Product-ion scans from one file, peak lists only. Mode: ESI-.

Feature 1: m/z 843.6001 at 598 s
78.9589 = 20%, 152.9960 = 46%, 245.1779 = 9%, 249.1534 = 10%, 279.2345 = 15%
281.2485 = 100%, 282.2521 = 83%, 283.2646 = 19%, 284.2670 = 9%, 305.2488 = 41%
306.2505 = 15%, 339.3263 = 48%, 340.3299 = 37%, 341.7295 = 8%, 398.1733 = 10%
725.0542 = 9%, 745.5646 = 44%, 756.5693 = 14%, 783.6376 = 37%

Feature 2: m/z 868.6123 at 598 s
78.9587 = 8%, 96.9696 = 14%, 140.0120 = 5%, 152.9960 = 7%, 253.2165 = 6%
281.2485 = 22%, 283.2643 = 38%, 305.2502 = 1%, 307.2646 = 100%, 308.2681 = 2%
309.2810 = 9%, 311.2934 = 2%, 337.3110 = 2%, 339.3265 = 6%, 365.3425 = 6%
447.2851 = 1%, 480.3085 = 2%, 501.3380 = 2%, 594.8118 = 1%, 770.5734 = 29%
771.5784 = 2%, 781.5812 = 5%

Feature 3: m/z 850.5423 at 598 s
78.9587 = 3%, 96.9697 = 3%, 140.0119 = 2%, 196.0384 = 1%, 261.2596 = 2%
305.2490 = 100%, 306.2516 = 3%, 446.3058 = 4%, 464.3150 = 12%, 752.5615 = 23%
753.5762 = 2%

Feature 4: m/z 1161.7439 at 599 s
152.9960 = 100%, 166.8312 = 7%, 253.2175 = 27%, 279.2325 = 11%, 281.2502 = 13%
358.6703 = 7%, 407.2206 = 8%, 433.2366 = 15%, 1161.7472 = 26%

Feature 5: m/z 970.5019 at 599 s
78.9586 = 8%, 85.9565 = 2%, 96.9698 = 17%, 147.9196 = 2%, 198.9183 = 9%
216.9281 = 3%, 275.7572 = 2%, 305.2490 = 100%, 464.3133 = 13%, 582.7645 = 2%
752.5630 = 41%, 872.5245 = 15%, 919.5027 = 2%

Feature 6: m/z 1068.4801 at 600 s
78.9587 = 14%, 81.0916 = 3%, 90.0338 = 3%, 96.9695 = 33%, 98.8937 = 3%
189.1833 = 3%, 198.9184 = 29%, 215.7817 = 3%, 216.9285 = 46%, 281.1017 = 3%
305.2491 = 100%, 454.1015 = 4%, 464.3128 = 4%, 610.0303 = 3%, 752.5628 = 53%
872.5228 = 68%, 879.8367 = 4%

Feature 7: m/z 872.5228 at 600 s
70.0255 = 1%, 75.9821 = 1%, 78.9589 = 2%, 96.9698 = 6%, 145.8724 = 2%
165.0694 = 2%, 245.8201 = 2%, 281.2477 = 4%, 294.7170 = 2%, 305.2489 = 100%
306.2531 = 3%, 367.4282 = 2%, 446.3077 = 3%, 464.3135 = 13%, 485.1301 = 2%
548.4838 = 2%, 660.6727 = 2%, 752.5632 = 18%

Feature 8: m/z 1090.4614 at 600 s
78.9587 = 16%, 96.9697 = 25%, 120.8763 = 4%, 185.2142 = 4%, 198.9182 = 20%
216.9284 = 21%, 224.7828 = 4%, 300.8657 = 23%, 305.2490 = 100%, 318.8774 = 7%
464.3155 = 8%, 485.9515 = 4%, 719.0138 = 5%, 752.5645 = 40%, 872.5189 = 7%
901.5447 = 5%, 974.4689 = 7%, 992.7449 = 5%

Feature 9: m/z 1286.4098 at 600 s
96.9696 = 9%, 112.9681 = 8%, 151.8660 = 7%, 158.9511 = 7%, 198.9185 = 10%
216.9288 = 14%, 232.1410 = 7%, 300.8646 = 52%, 305.2483 = 63%, 318.8777 = 61%
336.8875 = 100%, 752.5612 = 61%, 822.1109 = 9%, 857.0913 = 8%, 872.5224 = 10%
928.8755 = 8%, 974.4750 = 45%, 992.4854 = 32%

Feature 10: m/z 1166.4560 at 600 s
94.0743 = 9%, 96.9697 = 37%, 150.8272 = 9%, 177.1132 = 9%, 187.0486 = 10%
198.9182 = 21%, 216.9288 = 100%, 305.2484 = 63%, 314.9052 = 23%, 431.8816 = 11%
752.5665 = 36%, 872.5190 = 96%

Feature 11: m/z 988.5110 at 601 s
72.0866 = 10%, 74.9465 = 9%, 96.9694 = 41%, 183.2329 = 10%, 246.0438 = 10%
283.2640 = 39%, 294.8763 = 10%, 301.3608 = 12%, 307.2643 = 100%, 538.3068 = 10%
607.5269 = 11%, 770.5762 = 50%, 823.0711 = 10%, 890.5334 = 21%

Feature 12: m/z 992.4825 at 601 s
78.9588 = 6%, 96.9695 = 8%, 148.0036 = 5%, 198.9175 = 6%, 300.3365 = 5%
305.2491 = 100%, 464.3125 = 9%, 722.0444 = 5%, 738.7404 = 6%, 752.5609 = 40%
974.4789 = 6%

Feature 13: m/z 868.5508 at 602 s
64.9227 = 1%, 78.9588 = 8%, 96.9697 = 21%, 140.0120 = 2%, 152.9960 = 12%
183.9619 = 1%, 253.2176 = 2%, 266.1301 = 1%, 279.2329 = 2%, 281.2484 = 8%
283.2651 = 28%, 307.2647 = 100%, 311.2961 = 3%, 339.3274 = 4%, 365.3426 = 2%
480.3101 = 3%, 593.7388 = 2%, 683.0176 = 2%, 729.5333 = 2%, 770.5732 = 31%
781.5756 = 2%

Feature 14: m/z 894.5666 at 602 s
72.9174 = 7%, 96.9699 = 13%, 152.9959 = 16%, 161.8785 = 9%, 163.0891 = 8%
279.2342 = 10%, 281.2487 = 12%, 283.2640 = 12%, 307.2642 = 100%, 309.2805 = 38%
335.2972 = 10%, 337.3118 = 14%, 767.0519 = 9%, 796.5953 = 61%

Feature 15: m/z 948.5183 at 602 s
91.0567 = 5%, 96.9696 = 20%, 200.0795 = 6%, 289.2891 = 5%, 305.2485 = 100%
464.3153 = 10%, 752.5649 = 51%

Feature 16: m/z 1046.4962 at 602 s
96.9696 = 16%, 176.9362 = 11%, 194.9469 = 53%, 305.2495 = 74%, 528.2167 = 14%
586.1848 = 13%, 752.5623 = 100%

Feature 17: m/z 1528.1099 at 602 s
117.9927 = 11%, 161.4832 = 10%, 238.7600 = 11%, 303.2521 = 12%, 305.2498 = 100%
306.2520 = 13%, 336.9283 = 11%, 345.2784 = 12%, 393.3181 = 14%, 464.3120 = 14%
560.9117 = 12%, 752.0250 = 11%, 752.5731 = 16%, 753.5688 = 14%, 1229.4872 = 14%

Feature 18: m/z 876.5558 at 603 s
100.8833 = 9%, 305.2479 = 100%, 331.2656 = 86%, 381.4674 = 9%, 464.3186 = 12%
465.2250 = 9%, 534.2354 = 12%, 778.5774 = 39%

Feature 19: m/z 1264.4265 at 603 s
154.1743 = 18%, 198.9193 = 20%, 216.9293 = 89%, 305.2487 = 36%, 314.9054 = 38%
321.6767 = 19%, 420.2244 = 21%, 509.3942 = 21%, 702.4054 = 28%, 752.5626 = 40%
872.5184 = 100%

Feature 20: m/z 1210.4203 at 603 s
116.9332 = 28%, 119.0740 = 22%, 216.9293 = 36%, 272.3018 = 25%, 300.8682 = 34%
305.2495 = 100%, 318.8769 = 32%, 402.8146 = 39%, 462.1193 = 27%, 752.5722 = 36%

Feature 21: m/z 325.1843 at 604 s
66.9099 = 1%, 69.0617 = 1%, 75.0255 = 1%, 183.0124 = 3%, 194.9654 = 1%
325.1845 = 100%

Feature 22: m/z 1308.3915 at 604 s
112.0164 = 22%, 284.8548 = 22%, 305.2488 = 100%, 346.1077 = 24%, 351.6743 = 29%
420.8257 = 44%

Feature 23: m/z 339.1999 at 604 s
96.9697 = 4%, 121.1349 = 3%, 183.0127 = 2%, 302.8738 = 2%, 304.9857 = 2%
339.2000 = 100%

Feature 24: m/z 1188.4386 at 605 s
96.9695 = 18%, 152.9958 = 61%, 209.8765 = 12%, 216.9281 = 20%, 279.2328 = 15%
281.2496 = 14%, 300.8665 = 13%, 305.2484 = 100%, 318.8770 = 22%, 336.8871 = 49%
752.5654 = 26%, 965.4180 = 13%, 974.4746 = 25%, 992.4825 = 18%, 1031.5962 = 13%
1178.1267 = 14%

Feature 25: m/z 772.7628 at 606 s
96.9696 = 41%, 127.9100 = 20%, 176.9367 = 26%, 283.2632 = 29%, 424.7969 = 40%
442.8077 = 94%, 460.8195 = 100%, 478.8276 = 54%

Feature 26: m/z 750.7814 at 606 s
53.9807 = 6%, 96.9700 = 17%, 194.9464 = 12%, 212.9348 = 10%, 216.9277 = 34%
318.8769 = 12%, 320.9232 = 9%, 402.8151 = 18%, 420.8260 = 44%, 438.8365 = 46%
456.8466 = 100%, 480.9475 = 9%, 487.1184 = 10%, 611.3199 = 10%

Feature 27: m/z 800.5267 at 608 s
68.9080 = 1%, 78.9588 = 1%, 96.9701 = 3%, 255.2333 = 100%, 256.2375 = 5%
284.0447 = 2%, 446.3034 = 3%, 464.3170 = 6%, 476.8846 = 1%, 502.1022 = 1%
702.5466 = 18%, 703.5535 = 2%

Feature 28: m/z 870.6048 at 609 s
74.0343 = 3%, 78.9588 = 22%, 96.9696 = 100%, 194.9474 = 4%, 281.2491 = 6%
356.3088 = 4%, 478.8274 = 5%

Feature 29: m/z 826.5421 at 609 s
96.9696 = 6%, 118.9206 = 5%, 255.2332 = 8%, 281.2491 = 100%, 309.2798 = 92%
717.2936 = 5%, 728.5632 = 49%

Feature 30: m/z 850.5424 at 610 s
167.9712 = 4%, 237.0420 = 4%, 305.2491 = 100%, 464.3145 = 15%, 486.9888 = 4%
495.4687 = 4%, 602.1868 = 4%, 752.5620 = 23%

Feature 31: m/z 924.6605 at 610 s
78.9587 = 30%, 96.9696 = 100%, 386.1475 = 1%, 403.1243 = 1%, 900.6732 = 1%

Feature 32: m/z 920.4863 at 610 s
67.9006 = 4%, 78.9586 = 5%, 87.9325 = 4%, 96.9697 = 21%, 152.9959 = 5%
198.9173 = 7%, 255.2332 = 100%, 266.1563 = 5%, 283.2657 = 5%, 337.3094 = 5%
464.3155 = 8%, 528.3278 = 4%, 548.0354 = 4%, 554.7287 = 6%, 581.2880 = 5%
660.8984 = 4%, 687.6530 = 4%, 702.5469 = 24%, 822.5057 = 18%

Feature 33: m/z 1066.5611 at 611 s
78.9588 = 35%, 96.9695 = 100%, 102.0234 = 9%, 176.9357 = 20%, 194.9473 = 35%
216.9297 = 16%, 277.3315 = 9%, 281.2484 = 73%, 300.8683 = 11%, 302.9301 = 9%
466.0659 = 10%, 728.5638 = 16%, 841.0142 = 12%

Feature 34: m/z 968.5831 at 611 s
78.9588 = 40%, 96.9697 = 100%, 176.9357 = 13%, 194.9477 = 16%, 281.2482 = 53%
576.8026 = 9%, 609.5168 = 12%, 660.4156 = 9%, 673.0195 = 10%, 849.0385 = 10%

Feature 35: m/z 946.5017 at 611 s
78.9587 = 13%, 96.9697 = 27%, 102.1240 = 2%, 163.0852 = 3%, 198.9178 = 12%
216.9276 = 5%, 230.7634 = 3%, 281.2486 = 100%, 282.2466 = 3%, 309.2804 = 10%
363.3312 = 3%, 456.8509 = 3%, 464.3153 = 5%, 728.5645 = 37%, 728.9764 = 3%
848.5239 = 20%

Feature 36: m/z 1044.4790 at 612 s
78.9585 = 24%, 96.9695 = 52%, 198.9172 = 47%, 216.9281 = 67%, 222.1389 = 6%
281.2484 = 100%, 304.2995 = 5%, 496.7396 = 6%, 517.0938 = 5%, 728.5619 = 44%
848.5210 = 53%

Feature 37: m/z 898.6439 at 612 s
78.9588 = 33%, 96.9696 = 100%, 118.9502 = 1%, 129.0947 = 1%, 145.9430 = 1%
161.1336 = 1%, 200.9120 = 1%, 215.2465 = 1%, 504.1789 = 1%

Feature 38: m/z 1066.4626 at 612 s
78.9587 = 24%, 96.9694 = 34%, 176.9355 = 9%, 189.8617 = 5%, 198.9187 = 11%
216.9287 = 20%, 253.3081 = 6%, 279.7968 = 5%, 281.2481 = 100%, 300.8664 = 20%
318.8773 = 11%, 333.8524 = 5%, 364.2657 = 5%, 431.0267 = 5%, 728.5629 = 47%
779.4968 = 6%, 820.3920 = 7%, 848.5312 = 17%, 950.4719 = 7%

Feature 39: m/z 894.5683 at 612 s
78.9585 = 1%, 96.9694 = 4%, 140.0120 = 2%, 152.9953 = 2%, 196.0380 = 2%
204.2441 = 1%, 243.1748 = 1%, 279.2308 = 1%, 283.2646 = 39%, 305.2496 = 3%
333.2802 = 100%, 334.2821 = 2%, 480.3068 = 5%, 796.5884 = 28%, 797.5931 = 2%

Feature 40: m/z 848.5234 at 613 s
96.0878 = 2%, 96.9695 = 3%, 151.0692 = 2%, 176.1646 = 2%, 180.9270 = 2%
181.9899 = 2%, 281.2488 = 100%, 309.2809 = 3%, 341.8148 = 2%, 446.3102 = 2%
448.8528 = 2%, 464.3157 = 9%, 489.4856 = 3%, 495.0244 = 3%, 728.5629 = 25%

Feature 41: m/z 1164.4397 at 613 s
96.9694 = 18%, 198.9169 = 10%, 216.9288 = 39%, 281.2483 = 100%, 300.8656 = 47%
318.8771 = 62%, 336.8875 = 43%, 370.3776 = 10%, 728.5604 = 51%, 848.5223 = 13%
950.4714 = 40%

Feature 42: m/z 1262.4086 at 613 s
96.9695 = 18%, 198.9178 = 11%, 216.9278 = 45%, 251.0352 = 10%, 281.2479 = 75%
300.8645 = 69%, 318.8773 = 100%, 336.8879 = 76%, 618.9615 = 10%, 728.5639 = 64%
772.5450 = 9%, 848.5189 = 17%, 939.4943 = 11%, 950.4733 = 45%, 968.4823 = 63%
1112.0000 = 11%

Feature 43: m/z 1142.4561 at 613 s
96.9695 = 27%, 158.9915 = 7%, 198.9177 = 43%, 216.9281 = 100%, 281.2495 = 57%
314.9057 = 37%, 343.9254 = 7%, 370.9070 = 8%, 371.3287 = 7%, 451.8137 = 8%
728.5618 = 38%, 848.5224 = 69%, 939.1144 = 8%

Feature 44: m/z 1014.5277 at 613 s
70.9608 = 6%, 96.9694 = 14%, 263.1078 = 8%, 283.2637 = 17%, 333.2794 = 100%
359.2588 = 9%, 396.0817 = 8%, 488.3138 = 9%, 606.8655 = 9%, 715.7155 = 8%
796.5891 = 46%, 916.5532 = 19%, 962.8358 = 10%

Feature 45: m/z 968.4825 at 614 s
78.9587 = 9%, 96.9695 = 28%, 144.8488 = 5%, 198.9185 = 5%, 212.9471 = 5%
256.2512 = 5%, 281.2490 = 100%, 432.3960 = 5%, 728.5546 = 34%, 848.5129 = 6%
869.9081 = 6%

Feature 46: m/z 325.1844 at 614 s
61.9699 = 1%, 69.9955 = 1%, 183.0125 = 3%, 259.9828 = 1%, 316.1299 = 1%
316.2198 = 1%, 325.1845 = 100%

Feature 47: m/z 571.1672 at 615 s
193.7992 = 3%, 254.2968 = 3%, 300.8654 = 4%, 318.0702 = 3%, 318.8763 = 3%
436.7932 = 3%, 473.1900 = 100%, 474.1915 = 9%, 491.2014 = 4%

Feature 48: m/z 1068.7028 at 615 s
78.9587 = 41%, 96.9695 = 100%, 178.8095 = 3%, 275.0206 = 4%, 281.2494 = 5%
555.5933 = 4%, 720.9390 = 4%, 733.7217 = 4%, 849.7540 = 4%

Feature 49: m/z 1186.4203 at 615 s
171.8028 = 15%, 216.9282 = 23%, 229.9099 = 16%, 269.0234 = 20%, 281.2484 = 100%
300.8708 = 21%, 402.8165 = 25%, 420.8294 = 21%, 433.2138 = 19%, 438.8261 = 23%
916.3281 = 21%, 916.4886 = 22%, 1052.4159 = 31%

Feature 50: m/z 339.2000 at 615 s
77.0026 = 2%, 96.9695 = 3%, 104.9086 = 2%, 111.1439 = 2%, 122.0636 = 2%
128.0076 = 2%, 177.2238 = 2%, 339.1998 = 100%

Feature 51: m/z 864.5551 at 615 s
138.8164 = 13%, 281.2487 = 25%, 295.8144 = 14%, 305.2489 = 31%, 319.2635 = 100%
333.2787 = 14%, 384.8333 = 16%, 471.0803 = 14%, 502.0164 = 14%, 507.1353 = 16%
633.3310 = 14%, 766.5845 = 22%

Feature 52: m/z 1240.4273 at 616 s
96.9694 = 45%, 198.9171 = 51%, 216.9276 = 98%, 314.9068 = 86%, 728.5682 = 67%
848.5197 = 100%

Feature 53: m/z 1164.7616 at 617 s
96.9695 = 11%, 152.9959 = 100%, 153.9990 = 2%, 198.9180 = 3%, 216.9279 = 3%
253.2169 = 28%, 254.2206 = 10%, 281.2485 = 32%, 282.2524 = 9%, 300.8670 = 4%
318.8774 = 2%, 336.8871 = 3%, 363.7449 = 2%, 389.2091 = 9%, 390.2134 = 3%
417.2403 = 2%, 435.2520 = 15%, 436.2573 = 7%, 542.4391 = 2%, 671.4616 = 3%
672.4730 = 4%, 1164.7625 = 35%

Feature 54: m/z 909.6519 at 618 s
78.9587 = 29%, 96.9696 = 100%, 168.0434 = 5%, 797.6576 = 13%, 909.6472 = 2%

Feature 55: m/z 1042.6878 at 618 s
78.9588 = 34%, 84.0562 = 2%, 93.0022 = 2%, 96.9696 = 100%, 198.1407 = 2%
325.7274 = 3%, 688.3557 = 3%, 695.8670 = 2%, 699.3988 = 2%, 788.9106 = 3%

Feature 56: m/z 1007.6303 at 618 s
78.9588 = 32%, 89.0741 = 2%, 96.9696 = 100%, 99.9013 = 2%, 176.9360 = 4%
194.9463 = 4%, 227.0251 = 2%, 580.7324 = 2%, 784.2729 = 3%, 797.6631 = 18%
909.6495 = 21%

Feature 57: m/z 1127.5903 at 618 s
78.9587 = 34%, 87.9278 = 4%, 96.9696 = 66%, 194.9474 = 4%, 198.9178 = 87%
216.9287 = 100%, 446.0645 = 5%, 651.6035 = 5%

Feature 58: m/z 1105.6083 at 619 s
78.0245 = 3%, 78.9588 = 46%, 96.9696 = 100%, 176.9361 = 15%, 194.9465 = 7%
319.7261 = 3%, 582.6888 = 5%, 686.8309 = 4%, 797.6584 = 28%, 891.3331 = 4%
909.6484 = 54%

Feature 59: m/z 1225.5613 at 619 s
96.9696 = 49%, 99.0869 = 4%, 124.8938 = 4%, 198.9185 = 68%, 216.9284 = 100%
314.9072 = 14%, 1153.2545 = 5%

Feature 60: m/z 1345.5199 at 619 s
93.0736 = 8%, 96.9695 = 8%, 198.9182 = 13%, 216.9277 = 19%, 300.8665 = 74%
318.8766 = 100%, 336.8865 = 55%

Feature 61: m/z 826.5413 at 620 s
196.0389 = 2%, 281.2487 = 100%, 282.2525 = 2%, 309.2796 = 6%, 353.7480 = 2%
397.2082 = 2%, 423.7594 = 2%, 446.3009 = 2%, 464.3154 = 7%, 728.5637 = 21%

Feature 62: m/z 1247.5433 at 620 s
96.9696 = 39%, 128.1483 = 10%, 198.9176 = 18%, 216.9294 = 39%, 300.8668 = 100%
318.8775 = 92%, 334.9931 = 10%, 336.8875 = 90%, 339.8014 = 10%, 457.7845 = 12%

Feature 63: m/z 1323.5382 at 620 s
96.9698 = 16%, 110.0485 = 8%, 194.1621 = 10%, 194.9467 = 10%, 198.9177 = 65%
216.9289 = 100%, 237.9522 = 8%, 271.0387 = 9%, 314.9062 = 14%, 348.6884 = 9%
445.3836 = 10%, 549.7521 = 10%

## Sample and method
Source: Homo sapiens
Acquired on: Thermo Q Exactive Orbitrap
Method: negative polarity, reversed-phase C18
Material: LNCaP AI cells
Strain: LNCaP AI
Extract: butanol-methanol (1:1)
This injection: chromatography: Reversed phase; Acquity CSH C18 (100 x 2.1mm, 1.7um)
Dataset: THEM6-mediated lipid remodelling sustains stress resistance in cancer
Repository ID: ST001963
